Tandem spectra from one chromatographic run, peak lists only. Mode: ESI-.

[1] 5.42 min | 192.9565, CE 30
59.014	29
76.970	100
94.980	29
122.067	8

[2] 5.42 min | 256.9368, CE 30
59.015	100
60.994	9
114.979	9

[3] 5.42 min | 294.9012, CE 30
59.014	100
94.984	9
114.923	3
132.938	15
170.891	10
182.913	12
188.903	18
238.863	2

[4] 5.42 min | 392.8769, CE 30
59.015	100
156.990	32
188.905	7
230.918	33
236.860	25
238.855	40
268.875	18

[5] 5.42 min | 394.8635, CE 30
59.015	100
100.973	6
100.982	4
126.058	11
156.989	76
158.987	5
198.896	28
252.839	25
252.882	6
270.838	10
270.855	35
296.864	17

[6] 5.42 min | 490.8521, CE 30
59.014	66
156.992	100
236.856	91
292.822	20
294.910	81
336.843	33

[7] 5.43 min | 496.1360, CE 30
157.992	4
236.852	52
236.865	62
334.837	100
358.800	37
423.117	20
442.099	20
469.131	94

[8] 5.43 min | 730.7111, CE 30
338.937	13
374.780	21
472.721	15
472.753	100
513.695	8
570.708	63
570.730	97

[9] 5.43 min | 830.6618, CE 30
156.994	6
528.700	11
570.723	24
572.715	72
626.658	12
626.692	100
653.618	6
670.687	52
724.677	7
724.709	20

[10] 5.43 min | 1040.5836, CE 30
156.992	4
1040.568	100

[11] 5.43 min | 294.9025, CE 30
59.015	100
132.933	3
170.897	6
182.924	7
188.898	27
238.858	5

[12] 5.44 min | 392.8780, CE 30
59.015	100
156.992	23
236.854	3
236.871	8
238.865	8

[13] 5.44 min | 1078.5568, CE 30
1048.532	50
1048.573	18
1078.547	100

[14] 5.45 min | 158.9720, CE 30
59.014	100
60.994	13

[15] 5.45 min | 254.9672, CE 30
59.014	100

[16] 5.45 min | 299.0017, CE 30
59.015	53
59.986	4
60.992	6
72.970	9
98.948	65
157.038	16
198.899	9
200.894	12
201.024	9
236.860	100
236.891	4

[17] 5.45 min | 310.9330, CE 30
59.014	100

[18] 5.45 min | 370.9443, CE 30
59.013	15
146.019	16
174.992	100
218.042	39

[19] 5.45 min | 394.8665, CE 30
59.014	100
100.974	3
114.973	6
156.989	21
198.895	16
198.957	3
252.833	14
270.846	18
270.865	5

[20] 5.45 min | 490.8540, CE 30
59.014	32
156.991	100
232.910	10
238.854	10
286.874	4
294.884	11
294.901	14
294.908	7

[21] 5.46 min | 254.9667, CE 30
59.014	100

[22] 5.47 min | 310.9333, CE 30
59.014	100

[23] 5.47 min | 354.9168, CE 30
59.014	100
60.993	3
114.979	15
156.988	17
158.959	7
158.968	3
159.012	8

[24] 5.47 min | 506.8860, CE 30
59.014	100

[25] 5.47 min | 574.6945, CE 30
280.890	13
334.899	24
374.770	39
374.789	10
376.753	10
378.871	8
432.735	22
474.748	12
512.660	45
512.700	100

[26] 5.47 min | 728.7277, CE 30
432.818	67
434.779	11
434.811	100
434.849	11

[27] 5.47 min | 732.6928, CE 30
158.974	14
430.723	68
472.736	39
528.716	100
528.755	25
570.739	26
572.715	9
572.732	43
673.170	47

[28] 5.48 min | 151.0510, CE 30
59.013	100

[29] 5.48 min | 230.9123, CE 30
59.014	100

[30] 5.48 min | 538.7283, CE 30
236.911	7
238.861	12
374.765	23
376.776	100
378.766	22
432.754	30

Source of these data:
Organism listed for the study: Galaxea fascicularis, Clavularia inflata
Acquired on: ABI Sciex 6600 TripleTOF
Study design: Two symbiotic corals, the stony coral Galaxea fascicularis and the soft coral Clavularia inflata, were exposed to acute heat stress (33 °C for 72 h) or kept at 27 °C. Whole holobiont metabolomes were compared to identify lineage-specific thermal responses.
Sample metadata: method: HILIC, negative mode; material: whole coral holobiont; time: 72 h; treatment: control (27 °C)
Dataset: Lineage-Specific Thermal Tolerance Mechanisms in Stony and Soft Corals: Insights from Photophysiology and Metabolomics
